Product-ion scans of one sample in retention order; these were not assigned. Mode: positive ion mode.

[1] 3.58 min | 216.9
| m/z | rel. int. |
|---|---|
| 139.9 | 440 |
| 161.0 | 568 |
| 171.6 | 513 |
| 171.9 | 486 |
| 178.6 | 458 |
| 191.9 | 944 |
| 192.4 | 578 |
| 194.9 | 412 |
| 200.9 | 999 |
| 210.0 | 403 |

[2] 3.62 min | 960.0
| m/z | rel. int. |
|---|---|
| 160.6 | 200 |
| 798.6 | 187 |
| 822.7 | 183 |
| 826.3 | 279 |
| 844.6 | 275 |
| 853.6 | 225 |
| 863.7 | 162 |
| 878.6 | 216 |
| 911.1 | 204 |
| 960.0 | 999 |

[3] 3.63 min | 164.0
| m/z | rel. int. |
|---|---|
| 98.0 | 999 |
| 125.9 | 556 |
| 134.0 | 546 |
| 135.0 | 556 |
| 137.0 | 556 |
| 143.0 | 679 |
| 144.0 | 546 |
| 154.9 | 659 |
| 162.0 | 566 |
| 164.0 | 618 |

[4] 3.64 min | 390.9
| m/z | rel. int. |
|---|---|
| 260.9 | 580 |
| 284.3 | 537 |
| 327.9 | 526 |
| 328.1 | 526 |
| 329.9 | 838 |
| 338.9 | 516 |
| 350.9 | 999 |
| 351.4 | 634 |
| 363.1 | 612 |
| 376.2 | 623 |

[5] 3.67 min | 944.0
| m/z | rel. int. |
|---|---|
| 705.3 | 255 |
| 830.2 | 250 |
| 837.1 | 291 |
| 843.1 | 208 |
| 849.7 | 224 |
| 870.7 | 333 |
| 877.1 | 198 |
| 890.7 | 291 |
| 896.6 | 203 |
| 944.0 | 999 |

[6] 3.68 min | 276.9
| m/z | rel. int. |
|---|---|
| 135.0 | 170 |
| 180.9 | 142 |
| 198.9 | 352 |
| 199.0 | 303 |
| 216.9 | 435 |
| 235.0 | 999 |
| 253.0 | 456 |
| 254.0 | 149 |
| 258.0 | 305 |
| 259.0 | 182 |

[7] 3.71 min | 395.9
| m/z | rel. int. |
|---|---|
| 201.0 | 677 |
| 284.9 | 591 |
| 305.9 | 849 |
| 311.4 | 752 |
| 347.9 | 623 |
| 350.9 | 623 |
| 359.9 | 774 |
| 368.9 | 612 |
| 370.9 | 612 |
| 377.9 | 999 |

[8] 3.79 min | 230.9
| m/z | rel. int. |
|---|---|
| 134.9 | 608 |
| 155.5 | 619 |
| 168.9 | 673 |
| 178.5 | 640 |
| 191.9 | 619 |
| 191.9 | 999 |
| 198.1 | 565 |
| 200.9 | 706 |
| 204.4 | 640 |
| 229.3 | 771 |

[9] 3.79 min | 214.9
| m/z | rel. int. |
|---|---|
| 146.0 | 551 |
| 153.0 | 792 |
| 155.0 | 491 |
| 164.0 | 474 |
| 180.0 | 456 |
| 191.9 | 508 |
| 192.6 | 379 |
| 194.0 | 482 |
| 200.9 | 999 |
| 203.1 | 465 |

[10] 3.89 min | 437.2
| m/z | rel. int. |
|---|---|
| 327.9 | 103 |
| 350.9 | 126 |
| 378.9 | 110 |
| 382.9 | 112 |
| 396.9 | 175 |
| 399.3 | 124 |
| 413.8 | 107 |
| 414.9 | 131 |
| 416.9 | 99 |
| 437.2 | 999 |

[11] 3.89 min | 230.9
| m/z | rel. int. |
|---|---|
| 132.9 | 457 |
| 153.0 | 504 |
| 173.0 | 476 |
| 191.9 | 999 |
| 192.1 | 514 |
| 205.9 | 666 |
| 212.9 | 514 |
| 214.9 | 609 |
| 221.9 | 533 |
| 229.1 | 913 |

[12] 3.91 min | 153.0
| m/z | rel. int. |
|---|---|
| 134.9 | 999 |
| 138.1 | 161 |
| 153.0 | 646 |
| 153.1 | 535 |

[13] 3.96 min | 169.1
| m/z | rel. int. |
|---|---|
| 126.0 | 999 |
| 127.0 | 635 |
| 130.0 | 801 |
| 134.9 | 489 |
| 135.9 | 562 |
| 136.5 | 468 |
| 143.0 | 520 |
| 148.0 | 624 |
| 153.0 | 833 |
| 162.0 | 510 |

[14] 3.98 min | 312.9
| m/z | rel. int. |
|---|---|
| 258.9 | 558 |
| 276.9 | 344 |
| 277.9 | 400 |
| 290.9 | 372 |
| 294.9 | 999 |
| 295.1 | 413 |
| 299.9 | 648 |
| 300.4 | 351 |
| 308.9 | 420 |
| 312.9 | 462 |

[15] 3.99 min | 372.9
| m/z | rel. int. |
|---|---|
| 226.9 | 476 |
| 310.9 | 476 |
| 320.9 | 452 |
| 322.2 | 444 |
| 325.9 | 468 |
| 329.9 | 476 |
| 333.9 | 468 |
| 347.7 | 460 |
| 354.9 | 801 |
| 372.9 | 999 |

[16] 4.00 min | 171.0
| m/z | rel. int. |
|---|---|
| 111.0 | 487 |
| 116.0 | 429 |
| 118.9 | 421 |
| 130.0 | 999 |
| 134.9 | 405 |
| 148.0 | 438 |
| 153.0 | 710 |
| 155.0 | 454 |
| 165.0 | 454 |
| 166.5 | 413 |

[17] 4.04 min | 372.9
| m/z | rel. int. |
|---|---|
| 285.4 | 412 |
| 292.9 | 385 |
| 312.9 | 378 |
| 318.9 | 574 |
| 334.9 | 567 |
| 335.6 | 506 |
| 348.9 | 378 |
| 354.9 | 999 |
| 359.4 | 385 |
| 372.9 | 682 |

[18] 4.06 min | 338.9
| m/z | rel. int. |
|---|---|
| 226.9 | 547 |
| 259.4 | 480 |
| 272.9 | 634 |
| 277.9 | 490 |
| 283.9 | 557 |
| 290.9 | 999 |
| 294.9 | 538 |
| 297.9 | 490 |
| 309.6 | 490 |
| 328.9 | 643 |

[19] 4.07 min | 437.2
| m/z | rel. int. |
|---|---|
| 311.9 | 437 |
| 332.4 | 453 |
| 332.9 | 390 |
| 378.9 | 999 |
| 389.8 | 414 |
| 391.8 | 445 |
| 395.2 | 539 |
| 414.9 | 554 |
| 416.9 | 453 |
| 437.2 | 414 |

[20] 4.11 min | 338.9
| m/z | rel. int. |
|---|---|
| 173.0 | 677 |
| 265.1 | 569 |
| 274.9 | 677 |
| 282.9 | 559 |
| 284.9 | 677 |
| 288.1 | 569 |
| 289.4 | 548 |
| 300.9 | 569 |
| 332.9 | 999 |
| 336.9 | 559 |

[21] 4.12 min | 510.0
| m/z | rel. int. |
|---|---|
| 225.2 | 603 |
| 226.0 | 489 |
| 343.9 | 770 |
| 390.7 | 541 |
| 402.8 | 999 |
| 418.4 | 562 |
| 432.8 | 500 |
| 445.2 | 479 |
| 450.9 | 500 |
| 501.2 | 489 |

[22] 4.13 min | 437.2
| m/z | rel. int. |
|---|---|
| 264.9 | 369 |
| 268.9 | 337 |
| 314.8 | 337 |
| 323.4 | 350 |
| 329.2 | 337 |
| 350.9 | 471 |
| 368.9 | 999 |
| 398.9 | 388 |
| 414.9 | 815 |
| 437.2 | 490 |

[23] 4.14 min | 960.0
| m/z | rel. int. |
|---|---|
| 269.7 | 373 |
| 537.2 | 337 |
| 794.2 | 241 |
| 849.6 | 229 |
| 889.6 | 277 |
| 895.6 | 355 |
| 902.6 | 235 |
| 904.6 | 289 |
| 921.4 | 223 |
| 960.0 | 999 |

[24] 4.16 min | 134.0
| m/z | rel. int. |
|---|---|
| 106.1 | 466 |
| 116.9 | 342 |
| 116.9 | 380 |
| 125.0 | 504 |
| 134.0 | 999 |

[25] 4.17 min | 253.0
| m/z | rel. int. |
|---|---|
| 127.1 | 165 |
| 198.9 | 232 |
| 216.9 | 274 |
| 217.9 | 215 |
| 230.9 | 170 |
| 231.9 | 165 |
| 232.9 | 242 |
| 235.0 | 999 |
| 236.9 | 187 |
| 253.0 | 244 |

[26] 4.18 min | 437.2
| m/z | rel. int. |
|---|---|
| 296.4 | 603 |
| 338.9 | 547 |
| 350.4 | 519 |
| 363.7 | 584 |
| 384.0 | 556 |
| 395.2 | 565 |
| 396.9 | 999 |
| 397.2 | 509 |
| 411.2 | 575 |
| 437.2 | 659 |

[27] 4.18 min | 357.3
| m/z | rel. int. |
|---|---|
| 141.0 | 348 |
| 184.9 | 379 |
| 195.9 | 360 |
| 212.9 | 487 |
| 287.4 | 367 |
| 299.0 | 360 |
| 309.4 | 398 |
| 329.9 | 354 |
| 330.9 | 626 |
| 357.3 | 999 |

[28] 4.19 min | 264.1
| m/z | rel. int. |
|---|---|
| 190.9 | 341 |
| 198.9 | 321 |
| 199.9 | 311 |
| 201.9 | 336 |
| 203.0 | 285 |
| 203.9 | 515 |
| 213.0 | 280 |
| 219.9 | 316 |
| 229.9 | 285 |
| 244.9 | 999 |

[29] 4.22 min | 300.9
| m/z | rel. int. |
|---|---|
| 144.0 | 670 |
| 162.9 | 638 |
| 213.9 | 563 |
| 218.9 | 935 |
| 236.9 | 786 |
| 258.9 | 691 |
| 260.9 | 999 |
| 268.3 | 595 |
| 269.9 | 584 |
| 276.9 | 808 |

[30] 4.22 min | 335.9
| m/z | rel. int. |
|---|---|
| 232.9 | 282 |
| 236.9 | 271 |
| 276.9 | 318 |
| 278.2 | 277 |
| 288.9 | 307 |
| 290.9 | 456 |
| 294.9 | 999 |
| 299.9 | 512 |
| 302.6 | 292 |
| 313.4 | 302 |

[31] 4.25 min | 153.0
| m/z | rel. int. |
|---|---|
| 110.0 | 412 |
| 111.0 | 438 |
| 116.9 | 683 |
| 118.5 | 491 |
| 128.5 | 456 |
| 134.9 | 999 |
| 135.0 | 561 |
| 140.1 | 473 |
| 151.1 | 500 |
| 153.0 | 500 |

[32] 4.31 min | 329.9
| m/z | rel. int. |
|---|---|
| 193.9 | 545 |
| 221.9 | 555 |
| 240.2 | 555 |
| 258.4 | 596 |
| 263.9 | 747 |
| 263.9 | 585 |
| 290.9 | 737 |
| 291.4 | 999 |
| 292.4 | 646 |
| 299.9 | 565 |

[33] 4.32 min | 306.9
| m/z | rel. int. |
|---|---|
| 200.4 | 554 |
| 233.9 | 543 |
| 264.9 | 999 |
| 269.4 | 586 |
| 271.6 | 630 |
| 279.9 | 554 |
| 284.1 | 739 |
| 286.1 | 576 |
| 287.9 | 554 |
| 305.2 | 597 |

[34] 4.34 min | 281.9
| m/z | rel. int. |
|---|---|
| 164.5 | 582 |
| 193.9 | 593 |
| 206.9 | 692 |
| 234.9 | 593 |
| 238.4 | 582 |
| 251.9 | 977 |
| 252.4 | 626 |
| 260.9 | 999 |
| 269.9 | 944 |
| 270.4 | 593 |

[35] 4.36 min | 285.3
| m/z | rel. int. |
|---|---|
| 206.9 | 488 |
| 223.0 | 420 |
| 242.9 | 465 |
| 246.9 | 435 |
| 254.4 | 420 |
| 260.9 | 602 |
| 261.4 | 496 |
| 264.4 | 435 |
| 269.9 | 999 |
| 270.4 | 450 |

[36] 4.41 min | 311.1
| m/z | rel. int. |
|---|---|
| 216.9 | 320 |
| 243.9 | 293 |
| 260.6 | 348 |
| 276.9 | 467 |
| 277.9 | 315 |
| 281.9 | 293 |
| 286.9 | 304 |
| 290.9 | 901 |
| 294.9 | 999 |
| 309.1 | 456 |

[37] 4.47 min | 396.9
| m/z | rel. int. |
|---|---|
| 244.5 | 458 |
| 269.4 | 435 |
| 290.9 | 450 |
| 330.4 | 587 |
| 336.9 | 999 |
| 351.2 | 564 |
| 354.9 | 862 |
| 362.0 | 450 |
| 366.9 | 420 |
| 377.9 | 480 |

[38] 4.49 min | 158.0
| m/z | rel. int. |
|---|---|
| 107.0 | 324 |
| 107.0 | 756 |
| 116.0 | 292 |
| 116.9 | 308 |
| 125.0 | 907 |
| 127.0 | 351 |
| 134.0 | 999 |
| 139.0 | 324 |
| 143.0 | 502 |
| 156.0 | 302 |

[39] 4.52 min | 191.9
| m/z | rel. int. |
|---|---|
| 135.0 | 527 |
| 141.0 | 516 |
| 143.9 | 593 |
| 145.0 | 571 |
| 155.0 | 999 |
| 157.0 | 516 |
| 164.0 | 648 |
| 169.0 | 692 |
| 175.0 | 527 |
| 183.4 | 516 |

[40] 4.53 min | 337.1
| m/z | rel. int. |
|---|---|
| 164.1 | 288 |
| 174.2 | 263 |
| 258.9 | 353 |
| 271.9 | 263 |
| 292.9 | 388 |
| 294.9 | 999 |
| 314.9 | 393 |
| 317.9 | 422 |
| 318.9 | 358 |
| 327.9 | 288 |

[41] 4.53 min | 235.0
| m/z | rel. int. |
|---|---|
| 134.5 | 455 |
| 144.4 | 455 |
| 181.0 | 495 |
| 194.9 | 471 |
| 199.0 | 471 |
| 211.5 | 463 |
| 216.9 | 999 |
| 221.0 | 536 |
| 229.9 | 471 |
| 235.0 | 585 |

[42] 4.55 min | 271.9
| m/z | rel. int. |
|---|---|
| 214.1 | 328 |
| 214.9 | 999 |
| 224.9 | 311 |
| 230.9 | 322 |
| 235.0 | 638 |
| 241.9 | 355 |
| 243.9 | 305 |
| 250.0 | 311 |
| 250.9 | 350 |
| 255.7 | 305 |

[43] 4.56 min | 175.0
| m/z | rel. int. |
|---|---|
| 126.0 | 306 |
| 133.1 | 280 |
| 146.0 | 347 |
| 146.0 | 275 |
| 147.0 | 285 |
| 153.1 | 275 |
| 155.0 | 296 |
| 157.0 | 438 |
| 164.0 | 285 |
| 175.0 | 999 |

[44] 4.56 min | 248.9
| m/z | rel. int. |
|---|---|
| 157.0 | 425 |
| 171.0 | 466 |
| 171.9 | 425 |
| 174.4 | 524 |
| 182.9 | 491 |
| 191.9 | 699 |
| 200.9 | 575 |
| 237.0 | 999 |
| 238.5 | 466 |
| 249.1 | 433 |

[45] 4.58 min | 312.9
| m/z | rel. int. |
|---|---|
| 209.3 | 242 |
| 245.3 | 251 |
| 247.1 | 264 |
| 261.9 | 457 |
| 263.2 | 264 |
| 276.9 | 305 |
| 289.4 | 260 |
| 294.9 | 999 |
| 300.9 | 255 |
| 312.9 | 851 |

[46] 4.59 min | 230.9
| m/z | rel. int. |
|---|---|
| 125.9 | 516 |
| 147.0 | 774 |
| 150.9 | 548 |
| 163.4 | 719 |
| 175.1 | 548 |
| 177.6 | 580 |
| 186.9 | 505 |
| 191.9 | 999 |
| 200.6 | 559 |
| 200.9 | 537 |

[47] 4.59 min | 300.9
| m/z | rel. int. |
|---|---|
| 194.8 | 490 |
| 226.4 | 544 |
| 230.9 | 999 |
| 237.4 | 544 |
| 239.9 | 482 |
| 248.9 | 616 |
| 254.9 | 500 |
| 257.3 | 490 |
| 274.9 | 518 |
| 275.9 | 482 |

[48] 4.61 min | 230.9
| m/z | rel. int. |
|---|---|
| 164.9 | 500 |
| 177.6 | 569 |
| 183.9 | 699 |
| 185.2 | 559 |
| 191.9 | 999 |
| 196.9 | 639 |
| 198.1 | 549 |
| 212.9 | 519 |
| 214.9 | 500 |
| 221.9 | 500 |

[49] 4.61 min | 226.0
| m/z | rel. int. |
|---|---|
| 101.9 | 353 |
| 139.0 | 250 |
| 144.0 | 400 |
| 157.0 | 377 |
| 160.0 | 250 |
| 167.0 | 400 |
| 173.9 | 270 |
| 182.6 | 274 |
| 185.0 | 999 |
| 208.0 | 281 |

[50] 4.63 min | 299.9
| m/z | rel. int. |
|---|---|
| 105.1 | 546 |
| 151.2 | 444 |
| 158.9 | 509 |
| 169.1 | 509 |
| 212.9 | 999 |
| 224.9 | 462 |
| 252.9 | 527 |
| 260.9 | 564 |
| 281.9 | 490 |
| 290.7 | 462 |

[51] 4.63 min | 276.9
| m/z | rel. int. |
|---|---|
| 162.9 | 273 |
| 180.9 | 286 |
| 199.0 | 240 |
| 199.0 | 246 |
| 216.9 | 562 |
| 230.9 | 240 |
| 235.0 | 999 |
| 236.0 | 276 |
| 253.0 | 306 |
| 258.0 | 371 |

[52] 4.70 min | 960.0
| m/z | rel. int. |
|---|---|
| 534.8 | 340 |
| 631.8 | 460 |
| 663.7 | 649 |
| 697.6 | 470 |
| 804.3 | 410 |
| 818.8 | 430 |
| 863.0 | 360 |
| 872.7 | 390 |
| 900.6 | 400 |
| 960.0 | 999 |

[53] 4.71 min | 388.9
| m/z | rel. int. |
|---|---|
| 206.9 | 478 |
| 273.9 | 452 |
| 297.9 | 469 |
| 308.4 | 469 |
| 328.9 | 999 |
| 329.9 | 495 |
| 347.5 | 487 |
| 351.4 | 539 |
| 354.9 | 556 |
| 371.3 | 460 |

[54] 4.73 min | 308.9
| m/z | rel. int. |
|---|---|
| 225.9 | 512 |
| 231.9 | 400 |
| 267.9 | 431 |
| 269.9 | 919 |
| 286.9 | 527 |
| 294.9 | 488 |
| 297.9 | 536 |
| 299.9 | 519 |
| 300.5 | 431 |
| 309.1 | 999 |

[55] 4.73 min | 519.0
| m/z | rel. int. |
|---|---|
| 299.9 | 494 |
| 351.2 | 536 |
| 399.5 | 683 |
| 412.1 | 515 |
| 434.8 | 547 |
| 436.8 | 589 |
| 457.8 | 536 |
| 472.8 | 715 |
| 498.5 | 999 |
| 500.8 | 494 |

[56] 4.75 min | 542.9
| m/z | rel. int. |
|---|---|
| 297.9 | 566 |
| 428.9 | 555 |
| 449.5 | 599 |
| 464.9 | 999 |
| 466.9 | 633 |
| 478.1 | 577 |
| 480.5 | 621 |
| 490.8 | 588 |
| 507.5 | 810 |
| 509.0 | 566 |

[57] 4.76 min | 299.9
| m/z | rel. int. |
|---|---|
| 202.9 | 632 |
| 212.9 | 999 |
| 230.9 | 642 |
| 249.1 | 560 |
| 258.9 | 571 |
| 265.6 | 622 |
| 269.4 | 581 |
| 275.9 | 632 |
| 276.2 | 591 |
| 283.9 | 601 |

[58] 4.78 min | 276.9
| m/z | rel. int. |
|---|---|
| 134.9 | 122 |
| 180.9 | 101 |
| 198.9 | 165 |
| 213.9 | 109 |
| 216.9 | 279 |
| 235.0 | 999 |
| 236.0 | 161 |
| 237.0 | 103 |
| 253.0 | 209 |
| 259.0 | 147 |

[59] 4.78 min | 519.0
| m/z | rel. int. |
|---|---|
| 284.9 | 533 |
| 315.2 | 688 |
| 431.2 | 588 |
| 442.5 | 522 |
| 449.8 | 555 |
| 454.8 | 522 |
| 460.8 | 577 |
| 482.5 | 755 |
| 498.5 | 555 |
| 507.5 | 999 |

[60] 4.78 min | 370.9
| m/z | rel. int. |
|---|---|
| 252.4 | 500 |
| 270.9 | 641 |
| 290.9 | 508 |
| 314.9 | 466 |
| 329.9 | 458 |
| 332.0 | 491 |
| 345.2 | 466 |
| 354.9 | 999 |
| 355.9 | 624 |
| 368.9 | 533 |

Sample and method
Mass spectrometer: maXis
This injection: method: maXis; run type: medium control
Project: M annularis microbial community isolates
Tags: proteomics
MassIVE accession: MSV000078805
